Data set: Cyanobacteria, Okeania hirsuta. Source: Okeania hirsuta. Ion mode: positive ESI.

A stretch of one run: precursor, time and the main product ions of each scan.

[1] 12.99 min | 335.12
317.1398/100,299.2479/24,326.2068/12,281.1738/7,275.0721/5,263.1569/5,197.0418/4,194.2305/4,291.3236/4,276.9221/4,260.9908/3,303.0893/3,243.3003/3,195.0346/3,233.2084/2,193.2213/2,117.0579/2,271.1353/2,122.8623/2

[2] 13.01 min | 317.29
299.2092/100,281.2825/29,229.1563/15,263.2337/12,253.2594/7,203.1744/7,205.1874/6,185.1793/5,183.1486/5,271.2874/4,197.2129/4,139.0733/4,211.1535/4,187.0624/3,247.0915/3,171.0995/3,239.1231/3,199.2348/2,189.1548/2,217.1849/2,235.1553/2,168.8190/2,245.2506/2

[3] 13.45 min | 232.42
217.1596/100,205.1387/43,191.2346/36,228.2067/30,214.9196/29,155.0654/26,204.1184/19,174.9692/12,119.0865/6,126.1117/5,190.0466/5,162.1744/5

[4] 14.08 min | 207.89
148.1644/100,190.0330/69,184.8703/56,145.9530/54,179.7824/41,172.0373/26,137.9294/17,152.1388/15,127.8324/13,191.2465/12,198.9157/10,88.0274/7,67.0172/7,78.9395/6,135.1623/6,121.0944/5

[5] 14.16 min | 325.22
307.3391/100,197.2095/47,279.3335/44,308.1105/41,271.1735/26,286.8409/24,127.0542/24,255.0619/20,281.0897/18,207.0876/16,265.2330/13,297.1629/12,232.8714/11,297.8541/10,219.2618/10,309.0701/10,293.2864/9,208.0881/8,291.2614/8,130.0811/8,191.2010/8,193.0871/7,269.7097/7,178.1060/5,165.0962/4,170.9106/4

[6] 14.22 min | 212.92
195.1126/100,177.1220/41,152.9526/41,200.8663/36,168.9583/30,198.9416/30,157.0331/24,119.1347/22,199.9864/21,185.1362/21,171.1665/19,210.0503/17,149.1924/16,203.8381/13,84.9819/10,154.1806/9,130.0232/7,170.0177/5

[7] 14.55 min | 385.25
353.1571/100,336.2064/12,367.1206/10,335.2109/5,368.1713/4,207.2101/2

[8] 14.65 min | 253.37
235.2745/100,196.9679/55,157.9890/31,224.8913/24,206.8343/24,193.0040/18,236.2235/15,164.9705/14,179.0076/13,233.2348/11,203.2238/9,110.9932/9,229.8931/8,172.9940/8,157.0123/7,194.9007/7,220.9326/7,150.9826/5,171.1870/5,155.1317/5,106.8664/5,123.1000/4,125.9478/4,199.0123/4,243.9680/3,132.8954/3,108.8960/3,191.0810/3,207.7929/3,161.2076/3

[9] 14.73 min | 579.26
561.2462/100,353.2192/37,261.3119/20,335.2950/8,507.0881/5,525.3723/4,443.1994/4,243.2728/3,543.5953/2,469.0131/2,432.9469/2

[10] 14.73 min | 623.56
345.0767/100,271.0773/65,289.0256/50,229.0204/14,199.0292/10,346.1487/7,603.0717/6,272.1686/5,323.2766/4,605.2147/4,290.1249/3,515.1428/2

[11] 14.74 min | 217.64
130.0726/100,199.0714/59,189.9899/53,105.0433/47,203.2372/40,143.0476/36,111.9702/34,147.0587/26,161.1985/26,189.1836/26,155.1073/26,80.9060/25,133.0082/19,158.1236/12,119.0498/12,121.0211/11,208.2267/10,173.1837/8,119.9709/5,194.0477/5,117.0413/4,164.1642/3,162.0094/2,199.9962/2,148.1119/2

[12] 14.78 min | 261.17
243.0840/100,253.0373/55,201.1193/55,215.1785/47,147.0990/44,161.1764/41,233.1765/35,130.0607/33,234.2695/32,219.1011/30,191.1653/22,104.0706/20,139.1782/18,218.1105/17,153.0445/15,220.0858/13,117.0042/13,91.0380/13,84.9683/11,224.0975/9,196.8791/8,121.0198/8,205.2357/8,166.9981/6,187.0580/6
